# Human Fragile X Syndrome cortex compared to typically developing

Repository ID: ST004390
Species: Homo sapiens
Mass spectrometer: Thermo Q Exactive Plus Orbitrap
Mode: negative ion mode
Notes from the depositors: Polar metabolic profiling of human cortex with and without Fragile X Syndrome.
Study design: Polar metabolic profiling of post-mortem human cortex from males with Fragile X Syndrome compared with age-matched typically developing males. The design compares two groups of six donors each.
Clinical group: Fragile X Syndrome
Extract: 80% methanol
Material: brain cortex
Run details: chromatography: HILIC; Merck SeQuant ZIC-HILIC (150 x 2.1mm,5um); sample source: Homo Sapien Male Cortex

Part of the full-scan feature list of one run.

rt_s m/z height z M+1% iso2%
499 314.079 3.8e4 - - -
499 258.921 3.7e4 - - -
499 436.165 3.7e4 - - -
499 349.106 3.5e4 - - -
499 307.067 3.4e4 - - -
499 368.158 3.4e4 - - -
499 356.051 3.3e4 - - -
500 444.170 1.0e5 1 28 12
500 128.047 1.0e5 - - -
500 188.045 9.2e4 - - -
500 234.007 8.3e4 - - -
500 187.973 5.5e4 - - -
500 74.992 5.5e4 - - -
500 97.149 5.4e4 - - -
500 110.023 4.9e4 - - -
500 102.018 4.4e4 - - -
500 175.115 4.1e4 - - -
500 221.047 4.1e4 - - -
500 401.100 3.6e4 - - -
501 285.073 8.8e4 - - -
501 459.153 5.0e4 - - -
501 378.002 4.5e4 - - -
501 421.028 3.5e4 - - -
502 125.034 3.0e5 - - -
502 277.059 2.0e5 1 10 6
502 84.044 2.0e5 - - -
502 100.075 1.4e5 - - -
502 171.048 1.2e5 - - -
502 414.130 1.0e5 - - -
502 99.055 7.9e4 - - -
502 107.024 7.1e4 - - -
502 97.039 6.9e4 - - -
502 319.027 6.8e4 - - -
502 366.139 5.4e4 - - -
502 171.065 5.4e4 - - -
502 141.091 5.1e4 - - -
502 231.062 5.0e4 - - -
502 340.560 4.8e4 - - -
502 110.035 4.6e4 - - -
502 275.089 4.4e4 - - -
